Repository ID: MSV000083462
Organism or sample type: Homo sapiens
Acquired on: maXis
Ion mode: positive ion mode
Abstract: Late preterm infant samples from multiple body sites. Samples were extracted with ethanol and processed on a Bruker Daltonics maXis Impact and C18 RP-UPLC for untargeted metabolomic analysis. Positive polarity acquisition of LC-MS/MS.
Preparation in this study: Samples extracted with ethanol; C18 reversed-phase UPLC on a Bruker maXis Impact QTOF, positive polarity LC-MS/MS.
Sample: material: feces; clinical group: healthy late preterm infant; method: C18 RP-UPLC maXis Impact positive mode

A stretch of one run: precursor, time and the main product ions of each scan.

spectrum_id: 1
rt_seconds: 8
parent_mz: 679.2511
ions:
  391.084: 2
  367.144: 4
  366.140: 23
  365.136: 100
  339.112: 1
  338.109: 11
  337.105: 55
  243.097: 2

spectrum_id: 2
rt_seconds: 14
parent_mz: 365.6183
ions:
  305.073: 7
  286.078: 6
  265.061: 4
  264.066: 6
  263.063: 35
  262.078: 8
  247.052: 5
  246.054: 7
  245.052: 39
  244.067: 5
  215.042: 7
  204.088: 10
  203.041: 14
  197.031: 9
  188.047: 4
  187.046: 17
  186.077: 15
  185.031: 14
  173.030: 10
  169.036: 11
  168.067: 16
  167.020: 4
  162.032: 4
  161.030: 23
  155.020: 6
  145.035: 6
  144.066: 26
  143.019: 18
  139.060: 6
  138.056: 100
  126.056: 20
  119.019: 9
  101.008: 4
  98.060: 5
  97.028: 7
  96.044: 6

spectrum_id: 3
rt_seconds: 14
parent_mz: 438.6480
ions:
  406.121: 5
  388.110: 10
  383.106: 5
  366.143: 6
  328.091: 4
  305.073: 13
  298.078: 5
  286.078: 9
  268.069: 5
  265.061: 6
  264.067: 11
  263.064: 41
  262.079: 11
  247.050: 6
  246.056: 10
  245.052: 42
  244.067: 13
  227.041: 5
  204.088: 27
  203.041: 14
  197.032: 8
  187.046: 20
  186.077: 19
  185.029: 8
  173.031: 4
  169.037: 7
  168.066: 31
  161.030: 14
  147.113: 6
  144.066: 13
  143.020: 8
  139.059: 7
  138.056: 100
  130.087: 6
  126.055: 12
  97.029: 6

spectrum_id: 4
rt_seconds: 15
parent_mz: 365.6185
ions:
  305.072: 8
  286.079: 7
  268.066: 4
  264.066: 9
  263.062: 34
  262.079: 8
  247.050: 4
  246.054: 8
  245.052: 44
  244.068: 6
  226.057: 5
  215.043: 6
  204.088: 8
  203.041: 15
  197.031: 7
  187.046: 18
  186.078: 12
  185.031: 14
  173.030: 12
  169.034: 10
  168.067: 16
  161.031: 22
  145.035: 8
  144.066: 26
  143.020: 15
  139.058: 6
  138.056: 100
  137.030: 5
  126.056: 22
  119.020: 8
  109.029: 4
  101.008: 5
  98.060: 4
  97.028: 5
  96.045: 7
  84.045: 4

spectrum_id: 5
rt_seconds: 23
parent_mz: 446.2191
ions:
  317.119: 3
  289.123: 2
  150.062: 1
  149.061: 14
  140.069: 1
  133.105: 7
  132.103: 100
  87.100: 3
  86.097: 55

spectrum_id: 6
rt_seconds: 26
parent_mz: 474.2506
ions:
  347.159: 1
  341.145: 1
  324.122: 3
  297.110: 1
  297.061: 1
  260.143: 1
  251.151: 2
  231.062: 2
  226.088: 1
  225.127: 1
  209.053: 2
  204.075: 2
  196.145: 1
  188.039: 2
  182.085: 1
  176.038: 6
  173.093: 3
  164.081: 5
  163.076: 44
  158.063: 1
  156.068: 2
  148.060: 2
  147.113: 1
  144.068: 1
  133.104: 4
  132.103: 100
  130.087: 2
  130.048: 3
  130.031: 2
  129.104: 2
  116.072: 4
  106.036: 2
  105.033: 13
  87.101: 4
  86.097: 58
  84.079: 1

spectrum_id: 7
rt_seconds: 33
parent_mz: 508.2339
ions:
  365.107: 1
  337.108: 1
  316.152: 1
  297.110: 2
  279.138: 2
  231.064: 2
  229.120: 1
  215.140: 1
  201.124: 2
  185.054: 2
  182.083: 1
  167.090: 14
  166.087: 100
  166.055: 9
  165.055: 1
  164.080: 1
  163.075: 15
  149.061: 10
  138.054: 2
  136.076: 1
  131.050: 4
  121.084: 8
  120.081: 98
  116.072: 2
  107.051: 1
  105.034: 5
  103.056: 2
  86.099: 2

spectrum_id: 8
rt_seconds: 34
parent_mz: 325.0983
ions:
  325.098: 7
  279.093: 12
  262.066: 2
  261.081: 2
  246.111: 2
  234.072: 2
  195.121: 2
  194.039: 2
  192.071: 2
  191.070: 2
  182.057: 2
  177.078: 2
  167.089: 3
  166.087: 24
  166.063: 4
  160.096: 2
  157.082: 4
  156.078: 100
  149.061: 2
  144.027: 3
  143.036: 5
  142.088: 2
  142.033: 96
  136.050: 3
  132.081: 2
  131.047: 3
  121.083: 5
  120.081: 60
  112.086: 2
  111.075: 9
  110.072: 98
  100.076: 10
  100.023: 7
  99.013: 7
  95.061: 3
  83.060: 2

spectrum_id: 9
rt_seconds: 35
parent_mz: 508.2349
ions:
  394.165: 2
  337.109: 3
  316.152: 3
  298.141: 2
  297.110: 9
  281.145: 2
  279.138: 4
  259.095: 2
  251.100: 3
  231.061: 5
  217.084: 2
  215.137: 2
  204.088: 2
  203.067: 2
  201.126: 4
  185.053: 2
  182.080: 2
  171.076: 3
  168.067: 2
  167.090: 11
  166.087: 92
  166.055: 14
  165.056: 2
  163.077: 15
  149.061: 8
  144.065: 3
  138.056: 5
  136.076: 5
  132.104: 1
  131.050: 3
  130.051: 2
  121.084: 9
  120.081: 100
  116.070: 2
  105.034: 5
  86.097: 3

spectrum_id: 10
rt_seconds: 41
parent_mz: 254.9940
ions:
  203.978: 4
  175.986: 3
  175.026: 6
  174.023: 100
  157.973: 4
  156.012: 12
  154.000: 10
  152.994: 3
  149.969: 2
  147.112: 3
  146.030: 3
  142.050: 7
  137.952: 4
  137.062: 3
  136.973: 5
  132.011: 3
  130.089: 3
  128.017: 21
  122.097: 16
  120.996: 13
  120.923: 2
  120.012: 5
  110.071: 3
  107.975: 3
  106.073: 9
  105.978: 42
  105.070: 85
  105.036: 4
  102.985: 2
  96.046: 4
  88.953: 6
  86.096: 3
  86.004: 2
  84.080: 8
  74.006: 6
  72.999: 2

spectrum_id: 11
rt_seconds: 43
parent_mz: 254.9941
ions:
  245.115: 1
  203.978: 2
  175.030: 2
  174.023: 26
  157.083: 1
  156.012: 4
  153.999: 2
  148.112: 3
  141.103: 1
  141.050: 1
  137.059: 1
  136.972: 1
  131.051: 1
  129.104: 1
  128.016: 7
  123.100: 2
  122.096: 25
  122.024: 1
  120.996: 4
  120.082: 2
  106.073: 4
  105.978: 9
  105.070: 100
  103.054: 3
  101.006: 2
  96.046: 2
  86.096: 2
  84.080: 2
  84.044: 1
  79.055: 2
  74.007: 2

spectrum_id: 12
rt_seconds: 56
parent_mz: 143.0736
ions:
  143.074: 90
  141.058: 9
  140.051: 5
  134.061: 2
  129.057: 4
  128.051: 7
  127.056: 5
  126.046: 1
  118.066: 24
  117.059: 60
  116.057: 14
  115.055: 100
  114.047: 1
  105.045: 4
  103.054: 3
  95.050: 2
  91.055: 40
  90.047: 6
  89.039: 9

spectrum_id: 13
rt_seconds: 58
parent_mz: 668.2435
ions:
  622.034: 2
  206.103: 10
  205.099: 76
  189.076: 12
  188.072: 100
  159.093: 2
  146.062: 6

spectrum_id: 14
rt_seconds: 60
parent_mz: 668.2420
ions:
  623.030: 1
  622.034: 8
  357.218: 2
  351.126: 1
  344.152: 1
  337.105: 1
  206.101: 10
  205.099: 69
  190.077: 1
  189.076: 15
  188.072: 100
  159.094: 3
  146.061: 4
  144.080: 1
  126.055: 1
  118.066: 1

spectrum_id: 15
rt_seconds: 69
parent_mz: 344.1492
ions:
  316.125: 3
  314.169: 3
  314.088: 4
  298.107: 4
  269.059: 4
  247.045: 3
  213.053: 5
  211.108: 11
  194.099: 3
  185.057: 17
  181.046: 3
  178.052: 3
  169.097: 5
  164.080: 11
  163.076: 84
  157.088: 4
  157.065: 3
  156.079: 3
  155.081: 4
  149.063: 4
  147.044: 3
  143.049: 3
  141.104: 16
  140.039: 3
  139.089: 4
  139.050: 4
  132.104: 4
  113.035: 3
  110.069: 3
  106.038: 8
  105.034: 100
  95.048: 3
  86.096: 9

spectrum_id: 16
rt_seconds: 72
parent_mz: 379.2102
ions:
  379.211: 5
  325.148: 1
  273.184: 8
  267.137: 2
  236.140: 2
  235.139: 10
  234.136: 100
  231.171: 1
  218.104: 2
  216.124: 9
  215.026: 2
  202.106: 3
  188.130: 13
  188.066: 1
  179.095: 1
  170.119: 3
  169.066: 2
  166.081: 2
  156.103: 2
  154.125: 2
  149.063: 3
  148.062: 18
  146.061: 2
  144.105: 7
  142.088: 2
  130.048: 3
  128.109: 18
  121.063: 2
  120.067: 3
  105.036: 2
  102.056: 12
  98.098: 2
  88.039: 2
  86.096: 3
  84.077: 1
  84.044: 1

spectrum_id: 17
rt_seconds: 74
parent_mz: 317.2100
ions:
  203.104: 3
  186.078: 3
  158.082: 2
  151.067: 1
  150.064: 9
  149.061: 100
  142.088: 10
  140.071: 5
  130.087: 5
  129.075: 1
  128.071: 10
  114.093: 1
  114.056: 1
  106.037: 3
  105.034: 37
  98.097: 5
  96.081: 2
  95.051: 1
  86.098: 1
  84.082: 18
  82.066: 2

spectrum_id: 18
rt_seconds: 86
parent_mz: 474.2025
ions:
  360.111: 33
  343.109: 6
  342.146: 7
  342.100: 30
  337.106: 9
  314.149: 6
  301.085: 7
  300.086: 37
  297.125: 6
  283.061: 10
  282.073: 23
  272.089: 18
  261.111: 6
  255.066: 16
  254.079: 16
  246.043: 9
  244.097: 6
  237.053: 10
  228.030: 8
  226.085: 9
  197.133: 6
  196.078: 41
  186.115: 9
  185.109: 52
  185.059: 13
  170.063: 15
  168.081: 24
  167.046: 8
  159.100: 17
  158.098: 100
  156.082: 28
  144.082: 9
  143.075: 7
  143.047: 19
  133.061: 6
  130.068: 10

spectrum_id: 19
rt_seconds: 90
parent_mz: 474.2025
ions:
  361.112: 8
  360.109: 64
  343.105: 7
  342.151: 6
  342.101: 60
  324.089: 8
  316.122: 10
  314.152: 9
  300.088: 29
  298.108: 6
  282.075: 23
  272.090: 19
  255.065: 15
  254.080: 13
  246.042: 12
  244.095: 9
  237.055: 11
  228.030: 21
  227.068: 8
  226.085: 10
  210.019: 10
  197.079: 6
  196.078: 35
  186.111: 5
  185.110: 46
  185.058: 5
  170.061: 12
  168.082: 22
  159.098: 17
  158.098: 100
  156.082: 25
  144.081: 8
  143.074: 8
  143.046: 13
  133.062: 8
  130.065: 9

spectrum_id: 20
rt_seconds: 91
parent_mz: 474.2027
ions:
  360.110: 65
  343.106: 7
  342.142: 8
  342.101: 60
  324.090: 12
  316.120: 6
  314.152: 8
  300.084: 39
  298.113: 7
  283.061: 8
  282.075: 24
  272.090: 14
  255.063: 17
  254.079: 14
  246.043: 10
  228.033: 23
  227.071: 7
  226.087: 6
  217.098: 6
  213.100: 9
  210.021: 8
  197.079: 8
  196.077: 33
  186.110: 7
  185.109: 49
  185.060: 10
  170.060: 10
  168.083: 25
  167.046: 6
  159.096: 18
  158.098: 100
  156.082: 26
  144.082: 13
  143.047: 15
  133.062: 9
  130.067: 7

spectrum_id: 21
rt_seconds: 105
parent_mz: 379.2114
ions:
  379.213: 6
  273.180: 4
  258.091: 2
  230.095: 1
  222.122: 3
  221.123: 8
  220.121: 100
  217.100: 4
  213.081: 2
  203.114: 2
  202.110: 12
  196.063: 7
  181.051: 5
  174.114: 15
  171.079: 2
  158.119: 1
  157.080: 2
  156.103: 3
  155.070: 1
  149.062: 3
  148.061: 19
  146.062: 9
  145.082: 2
  140.108: 2
  132.042: 1
  130.088: 12
  128.072: 2
  124.076: 1
  120.081: 6
  114.092: 10
  112.077: 2
  107.050: 2
  105.033: 2
  104.072: 2
  102.056: 11
  72.083: 2

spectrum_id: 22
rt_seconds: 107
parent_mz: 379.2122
ions:
  379.212: 6
  273.184: 6
  258.092: 1
  231.176: 1
  221.124: 9
  220.121: 100
  217.099: 1
  203.113: 2
  202.109: 15
  196.060: 2
  184.099: 2
  175.118: 2
  174.114: 14
  158.118: 1
  156.105: 2
  149.062: 3
  148.063: 17
  146.062: 6
  140.108: 2
  138.094: 1
  130.087: 10
  130.050: 1
  128.074: 2
  120.067: 5
  114.092: 13
  112.038: 1
  107.051: 1
  103.057: 1
  102.056: 8
  86.098: 2
  72.082: 3
  71.072: 1

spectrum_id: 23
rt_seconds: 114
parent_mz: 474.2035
ions:
  342.149: 8
  337.116: 8
  325.223: 7
  314.154: 8
  300.086: 36
  283.063: 8
  282.075: 27
  277.196: 10
  272.091: 19
  261.113: 11
  255.064: 14
  254.081: 13
  248.153: 8
  235.094: 9
  231.113: 9
  230.143: 12
  217.088: 7
  213.089: 8
  212.132: 7
  197.082: 10
  196.079: 28
  185.109: 47
  184.077: 7
  170.095: 8
  170.064: 12
  168.082: 23
  167.050: 7
  159.099: 10
  158.098: 100
  157.085: 8
  156.083: 24
  149.062: 6
  144.081: 9
  143.047: 16
  138.057: 10
  133.065: 7

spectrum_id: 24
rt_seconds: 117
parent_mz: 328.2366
ions:
  326.175: 8
  281.172: 5
  280.169: 40
  280.123: 3
  265.157: 6
  199.074: 12
  183.158: 3
  183.117: 10
  181.064: 20
  157.065: 9
  155.045: 3
  153.065: 3
  149.062: 100
  142.089: 3
  139.051: 3
  136.078: 9
  129.070: 6
  127.127: 3
  125.036: 11
  110.071: 9
  107.050: 6
  105.035: 26
  89.064: 3
  86.097: 5

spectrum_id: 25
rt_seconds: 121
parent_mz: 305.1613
ions:
  305.161: 100
  224.100: 1
  206.083: 1
  196.099: 1
  181.066: 1
  164.035: 1
  158.100: 1
  156.083: 1
  156.032: 1
  150.021: 1
  138.065: 2
  138.022: 2
  137.061: 13
  131.072: 1
  122.038: 1
  121.069: 1
  105.036: 1
  86.096: 2
  69.072: 1

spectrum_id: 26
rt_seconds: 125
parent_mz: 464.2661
ions:
  464.265: 4
  375.217: 4
  363.152: 1
  348.226: 1
  347.224: 3
  321.170: 3
  283.170: 2
  263.141: 1
  255.123: 1
  241.196: 2
  236.150: 1
  235.140: 13
  234.137: 100
  233.080: 1
  231.116: 1
  217.129: 1
  216.124: 5
  209.090: 1
  208.085: 9
  188.131: 6
  188.095: 2
  170.119: 1
  166.074: 1
  154.127: 1
  149.066: 2
  148.063: 12
  144.103: 6
  128.108: 3
  120.070: 1
  116.072: 3
  102.056: 2
  86.098: 5

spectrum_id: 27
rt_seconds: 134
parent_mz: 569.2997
ions:
  551.287: 2
  533.279: 3
  392.198: 2
  390.236: 1
  389.234: 7
  372.227: 2
  371.224: 9
  354.215: 2
  353.213: 9
  335.202: 1
  325.210: 3
  324.204: 20
  323.202: 100
  307.206: 1
  278.198: 1
  277.197: 5
  257.190: 1
  251.128: 3
  245.190: 8
  230.142: 4
  217.123: 2
  212.133: 2
  210.116: 5
  197.139: 1
  196.137: 9
  194.120: 2
  186.115: 2
  165.113: 1
  164.110: 12
  129.104: 2
  86.098: 2

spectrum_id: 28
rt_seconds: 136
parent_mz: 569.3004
ions:
  551.290: 2
  534.284: 1
  533.279: 5
  392.198: 3
  390.237: 1
  389.234: 7
  372.228: 3
  371.225: 13
  354.216: 2
  353.214: 11
  335.200: 2
  325.209: 3
  324.205: 20
  323.202: 100
  278.198: 1
  277.196: 6
  257.190: 1
  252.132: 1
  251.129: 2
  246.192: 1
  245.190: 9
  230.142: 5
  217.122: 2
  212.131: 3
  210.117: 7
  197.139: 2
  196.137: 12
  194.121: 2
  186.116: 3
  178.126: 1
  165.113: 1
  164.110: 12
  129.104: 4
  86.098: 3

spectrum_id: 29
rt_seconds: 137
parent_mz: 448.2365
ions:
  336.110: 1
  334.175: 2
  333.170: 2
  306.185: 2
  305.175: 14
  305.140: 1
  251.132: 2
  233.085: 1
  229.159: 1
  215.085: 2
  199.148: 2
  193.093: 9
  192.090: 100
  175.080: 1
  174.078: 6
  148.063: 11
  146.084: 3
  138.058: 1
  132.105: 2
  130.054: 2
  116.072: 4
  102.056: 6
  86.097: 2

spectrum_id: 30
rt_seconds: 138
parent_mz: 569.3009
ions:
  551.290: 3
  534.282: 2
  533.279: 5
  392.198: 2
  390.238: 2
  389.235: 9
  372.227: 3
  371.224: 14
  354.216: 2
  353.213: 12
  335.202: 2
  325.211: 3
  324.205: 20
  323.202: 100
  307.206: 1
  278.199: 1
  277.196: 6
  257.190: 2
  246.193: 1
  245.190: 10
  230.143: 6
  229.171: 1
  217.121: 1
  212.132: 3
  210.116: 6
  201.126: 1
  197.139: 2
  196.137: 16
  194.121: 2
  186.115: 3
  178.126: 1
  165.113: 1
  164.110: 13
  132.104: 1
  129.105: 2
  86.098: 3
